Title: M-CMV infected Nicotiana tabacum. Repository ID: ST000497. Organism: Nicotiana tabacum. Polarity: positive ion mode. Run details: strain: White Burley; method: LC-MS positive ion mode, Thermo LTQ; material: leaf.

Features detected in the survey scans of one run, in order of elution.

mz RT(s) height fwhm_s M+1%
837.7 337 2.5e4 11 -
210.2 337 2.5e4 6 -
696.8 337 2.4e4 4 -
603.7 337 2.4e4 3 -
929.0 337 2.4e4 3 -
416.1 337 2.4e4 3 -
407.5 337 2.4e4 3 -
753.8 337 2.3e4 5 -
432.5 337 2.3e4 2 -
136.1 337 2.2e4 5 -
693.7 337 2.2e4 7 58
465.6 337 2.2e4 5 -
967.9 337 2.1e4 3 -
473.6 337 1.1e5 2 -
472.6 337 1.1e5 2 -
302.3 337 9.3e4 2 -
823.6 337 6.6e4 2 -
840.6 337 6.4e4 2 -
424.4 337 5.6e4 3 -
985.9 337 5.5e4 3 85
806.8 337 5.1e4 2 -
429.6 337 4.9e4 2 35
309.3 337 4.7e4 2 -
468.6 337 4.3e4 2 -
345.5 337 4.3e4 4 -
391.4 337 4.2e4 3 -
902.7 337 4.2e4 8 -
708.0 337 4.0e4 3 57
587.4 337 3.9e4 1 -
984.9 337 3.8e4 2 -
935.8 337 3.4e4 5 -
941.7 337 3.3e4 5 39
381.4 337 3.3e4 3 -
366.6 337 3.2e4 3 -
735.7 337 3.1e4 2 -
653.9 337 3.0e4 6 -
929.7 337 2.8e4 8 -
461.5 337 2.8e4 3 -
683.6 337 2.7e4 6 -
617.6 337 2.7e4 2 -
